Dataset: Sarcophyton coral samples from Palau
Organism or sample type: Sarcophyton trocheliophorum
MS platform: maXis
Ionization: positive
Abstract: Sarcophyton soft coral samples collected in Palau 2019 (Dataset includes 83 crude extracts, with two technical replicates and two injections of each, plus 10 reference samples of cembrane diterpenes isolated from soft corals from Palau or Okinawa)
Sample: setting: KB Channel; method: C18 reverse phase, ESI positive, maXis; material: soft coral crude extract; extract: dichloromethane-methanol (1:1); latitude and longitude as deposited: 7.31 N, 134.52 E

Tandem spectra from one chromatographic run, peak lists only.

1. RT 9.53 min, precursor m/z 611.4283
- 40-100%: 355.1784 611.4288
- 10-40%: 84.9961 297.1938 356.1836 502.3111 609.4201 609.5046
- 0-10%: 195.1553 338.1782

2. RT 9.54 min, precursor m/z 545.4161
- 40-100%: 545.4147
- 10-40%: 543.3981
- 0-10%: 149.1087 157.0737 161.0714 201.0687 218.1384 445.3259 483.3393 543.4598

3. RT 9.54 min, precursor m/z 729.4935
- 40-100%: 669.4702 670.4740 729.4933
- 10-40%: 353.2013 369.2316 413.2236 476.2754
- 0-10%: 313.2061 414.2298 671.4785

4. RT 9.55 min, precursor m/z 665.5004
- 40-100%: 147.9887 375.2424 540.4753 558.4823 665.4979
- 10-40%: 129.9774 355.2139 541.4754 559.4873 662.4948

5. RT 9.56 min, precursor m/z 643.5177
- 40-100%: 262.2383 500.4794 518.4901
- 10-40%: 263.2414 280.2503 501.4836 502.4918 519.4940 520.5038
- 0-10%: 641.4689

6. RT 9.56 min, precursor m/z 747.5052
- 40-100%: 747.5042
- 10-40%: 497.3048
- 0-10%: 184.0556 313.2627 475.3201 491.2585 492.2618 498.3090 744.5222 745.5258

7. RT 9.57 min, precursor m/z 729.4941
- 40-100%: 669.4708 729.4932
- 10-40%: 313.2643 353.1997 413.2247 474.2603 476.2767 670.4733
- 0-10%: 314.2664 671.4754

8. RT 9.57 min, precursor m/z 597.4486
- 40-100%: 595.4296 597.4474
- 10-40%: 339.1815 341.1985 343.2165 594.4238
- 0-10%: 340.1911 342.2040 344.2210 579.4336

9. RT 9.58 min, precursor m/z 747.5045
- 40-100%: 747.5049
- 10-40%: 497.3055
- 0-10%: 184.0524 239.2212 313.2626 491.2578 492.2593 498.3084 499.3165 745.5074

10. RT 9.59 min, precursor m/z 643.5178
- 40-100%: 262.2386 500.4794 518.4902
- 10-40%: 263.2420 280.2503 416.2528 501.4832 502.4912 519.4946 520.5035

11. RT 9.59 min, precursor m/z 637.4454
- 40-100%: 355.1791
- 10-40%: 356.1821
- 0-10%: 637.4449

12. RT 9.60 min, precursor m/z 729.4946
- 40-100%: 414.2376 474.2624 476.2753
- 10-40%: 350.2365 352.2514 410.2595 415.2395 669.4704 670.4829 729.4933

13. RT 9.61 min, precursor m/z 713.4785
- 40-100%: 355.1788
- 10-40%: 356.1816
- 0-10%: 713.4885

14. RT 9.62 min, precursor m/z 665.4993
- 40-100%: 147.9886 540.4724 558.4833 559.4858 665.4946
- 10-40%: 129.9767 541.4738 609.4464 622.0330 663.4739

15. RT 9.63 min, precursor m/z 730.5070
- 40-100%: 313.2642 352.2541 414.2379 474.2569 476.2756 727.4766 728.4873 730.5012
- 10-40%: 415.2434 670.4775

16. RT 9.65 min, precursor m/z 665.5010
- 40-100%: 147.9892 540.4736 558.4850 665.4985
- 10-40%: 355.1776 355.2167 541.4733 559.4883 560.4949 609.4500

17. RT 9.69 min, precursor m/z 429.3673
- 40-100%: 165.0683
- 10-40%: 149.0719 163.0886 166.0724 177.0695 191.0876 205.1048 429.3642
- 0-10%: 175.0905 219.1212

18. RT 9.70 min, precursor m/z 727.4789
- 40-100%: 727.4773
- 10-40%: 351.1852
- 0-10%: 329.1999 352.1878 411.2083 471.2303 472.2338 667.4601 668.4565 725.5547

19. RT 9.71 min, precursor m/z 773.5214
- 40-100%: 773.5211
- 10-40%: 355.0602 497.3039
- 0-10%: 184.0526 223.0458 299.0511 359.0204 498.3086 517.2724 771.5776

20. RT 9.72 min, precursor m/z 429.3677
- 40-100%: 165.0689
- 10-40%: 149.0724 163.0894 166.0720 177.0693 191.0870 205.1029 429.3670
- 0-10%: 175.0899 219.1225

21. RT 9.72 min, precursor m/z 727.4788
- 40-100%: 727.4787
- 10-40%: 351.1844
- 0-10%: 349.1920 411.2050 471.2325 667.4581 668.4670 693.4401 725.5056 725.5346

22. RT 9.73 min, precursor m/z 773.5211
- 40-100%: 773.5224
- 10-40%: 184.0537 355.0632 497.3070 771.5812
- 0-10%: 496.1963 672.4431 713.4930 770.5337 770.6013

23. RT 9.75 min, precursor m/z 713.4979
- 40-100%: 713.4984
- 10-40%: 369.1955
- 0-10%: 355.1804 370.2003 387.2057 429.2198 430.2226 653.4758 654.4804 711.5354

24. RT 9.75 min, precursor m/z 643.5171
- 40-100%: 262.2387 385.2271 500.4803 518.4911 641.4750
- 10-40%: 280.2502 501.4830 502.4946 519.4931 520.5044

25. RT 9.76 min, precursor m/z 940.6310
- 40-100%: 544.3624 940.6316
- 10-40%: 314.0884 545.3662 562.3733
- 0-10%: 104.0768 132.0753 546.3705 563.3806 564.3769

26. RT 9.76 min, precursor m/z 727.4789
- 40-100%: 724.5063 727.4791
- 10-40%: 471.2281 725.5089
- 0-10%: 104.0781 313.2625 349.1893 351.1840 667.4623 723.5043

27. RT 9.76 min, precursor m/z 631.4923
- 40-100%: 373.2277 629.4728
- 10-40%: 197.0756 213.1091 279.1599 297.1721 329.2006 341.2005 374.2307 628.4597

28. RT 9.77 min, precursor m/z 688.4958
- 40-100%: 432.2486
- 10-40%: 368.2478 433.2520
- 0-10%: 369.2519 434.2499 688.4933

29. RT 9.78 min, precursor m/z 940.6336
- 40-100%: 544.3616 940.6330
- 10-40%: 545.3638 562.3752
- 0-10%: 104.0767 132.0777 314.0914 546.3675 563.3746 938.6251

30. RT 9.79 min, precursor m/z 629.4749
- 40-100%: 373.2260 629.4727
- 10-40%: 371.2108 374.2298 626.5322 627.4550 627.5337
- 0-10%: 341.1998 375.2237 626.4375

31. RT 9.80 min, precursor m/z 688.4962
- 40-100%: 432.2487
- 10-40%: 368.2477 433.2523
- 0-10%: 369.2517 434.2494

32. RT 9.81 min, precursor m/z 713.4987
- 40-100%: 711.5405 713.4983
- 10-40%: 346.2647 369.1974
- 0-10%: 108.0179 264.1814 285.2089 328.1847 429.2198 653.4788

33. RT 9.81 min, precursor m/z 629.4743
- 40-100%: 371.2110 373.2256 626.5322 627.4580 629.4739
- 10-40%: 343.2123 357.1986 372.2138 626.4351 627.5376

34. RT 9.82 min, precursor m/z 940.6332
- 40-100%: 544.3624 940.6333
- 10-40%: 314.0862 545.3654 562.3751
- 0-10%: 104.0758 132.0766 315.0871 546.3679 563.3749

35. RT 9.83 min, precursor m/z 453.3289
- 40-100%: 187.0163
- 10-40%: 188.0204 453.3270
- 0-10%: 205.0267

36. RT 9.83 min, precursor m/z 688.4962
- 40-100%: 432.2486
- 10-40%: 368.2470 433.2512 688.4951
- 0-10%: 369.2518 434.2513

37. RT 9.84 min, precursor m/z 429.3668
- 40-100%: 165.0684
- 10-40%: 149.0719 151.0524 163.0889 167.0480 177.0693 191.0869 205.1028 429.3670
- 0-10%: 166.0724

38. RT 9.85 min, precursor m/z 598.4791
- 40-100%: 598.4777
- 10-40%: 341.1974 595.4315
- 0-10%: 289.1651 313.2642 317.1389 339.1849 339.2791 343.2150 596.4360

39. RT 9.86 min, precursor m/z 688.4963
- 40-100%: 432.2487
- 10-40%: 368.2478 433.2518 688.4952
- 0-10%: 369.2521 434.2495

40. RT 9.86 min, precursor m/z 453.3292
- 40-100%: 187.0163
- 10-40%: 188.0202 453.3281

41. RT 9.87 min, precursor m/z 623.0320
- 40-100%: 540.0043 623.0323
- 10-40%: 393.9631 413.9704 455.9833 475.9910 477.9852 558.0142
- 0-10%: 331.9432 541.0072

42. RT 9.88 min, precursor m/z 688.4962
- 40-100%: 432.2487
- 10-40%: 368.2480 433.2521 688.4955
- 0-10%: 369.2521 434.2505

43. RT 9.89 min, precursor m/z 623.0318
- 40-100%: 540.0040 623.0315
- 10-40%: 393.9631 413.9709 455.9823 475.9901 477.9852 558.0154
- 0-10%: 415.9663 541.0074

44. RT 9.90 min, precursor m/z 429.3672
- 40-100%: 165.0685
- 10-40%: 149.0721 163.0888 166.0714 177.0696 191.0864 205.1042 429.3670
- 0-10%: 137.0701 159.0926

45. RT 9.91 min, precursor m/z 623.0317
- 40-100%: 540.0037 623.0320
- 10-40%: 393.9631 413.9717 415.9663 455.9829 475.9891 477.9861 558.0150
- 0-10%: 541.0065

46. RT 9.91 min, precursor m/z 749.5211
- 40-100%: 749.5206
- 10-40%: 497.3060
- 0-10%: 185.0202 428.3692 493.2726 494.2755 498.3117 688.5158 746.5815 747.5437

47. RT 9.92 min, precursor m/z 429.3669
- 40-100%: 165.0686
- 10-40%: 149.0741 163.0895 177.0695 191.0877 205.1040 429.3647
- 0-10%: 189.1062 367.1813 427.2945

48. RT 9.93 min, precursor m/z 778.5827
- 40-100%: 775.5374 776.5400 778.5861
- 10-40%: 340.2162 358.2291 495.2886
- 0-10%: 353.2969 355.0578 359.2322 776.6547

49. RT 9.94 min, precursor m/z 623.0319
- 40-100%: 540.0045 623.0316
- 10-40%: 393.9640 413.9705 415.9668 455.9815 475.9908 477.9857 558.0155
- 0-10%: 331.9434

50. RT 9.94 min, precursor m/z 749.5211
- 40-100%: 749.5201
- 10-40%: 497.3051
- 0-10%: 313.2642 314.2679 475.3208 493.2749 494.2773 498.3090 746.6071 747.5562

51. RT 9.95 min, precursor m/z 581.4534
- 40-100%: 325.2033 579.4376 581.4532
- 10-40%: 326.2079 327.2197 578.4242
- 0-10%: 282.2656 323.1871 324.1935 578.5850

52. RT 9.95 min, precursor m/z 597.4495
- 40-100%: 595.4321 597.4469
- 10-40%: 339.1837 341.1999
- 0-10%: 340.1905 343.2162 483.3788 535.4500 577.4246

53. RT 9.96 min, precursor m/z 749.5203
- 40-100%: 749.5206
- 10-40%: 497.3056
- 0-10%: 313.2636 314.2673 493.2740 494.2772 498.3096 499.3098 746.5970

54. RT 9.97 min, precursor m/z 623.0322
- 40-100%: 540.0045 623.0322
- 10-40%: 393.9638 413.9706 455.9825 475.9891 477.9846 558.0146
- 0-10%: 415.9663 541.0043

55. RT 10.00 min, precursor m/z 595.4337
- 40-100%: 595.4327
- 0-10%: 161.0744 321.1721 339.1822 340.1871 341.1992 577.4180 592.6802 593.4157 593.4612

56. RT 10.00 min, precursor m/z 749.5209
- 40-100%: 749.5207
- 10-40%: 497.3048 612.4965
- 0-10%: 428.3635 474.1829 493.2700 613.4962 746.5494 747.5073 747.5575

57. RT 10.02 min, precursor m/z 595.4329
- 40-100%: 595.4330
- 0-10%: 145.0773 161.0716 258.2156 337.1690 339.1833 340.1877 556.4985 577.4241 593.4215

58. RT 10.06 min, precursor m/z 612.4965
- 40-100%: 612.4960
- 0-10%: 282.2663 297.1930 325.2085 355.2121 555.4357 594.4891 609.4391 609.6796 610.4497

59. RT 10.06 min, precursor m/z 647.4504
- 40-100%: 647.4514
- 10-40%: 213.0578 264.2540 502.4952 520.5051 521.5101 535.3220
- 0-10%: 503.4995 644.4943 645.4928

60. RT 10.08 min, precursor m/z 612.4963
- 40-100%: 612.4977
- 0-10%: 297.1960 343.2135 353.2021 355.1798 357.1954 359.2123 609.4227 609.6743 610.4391
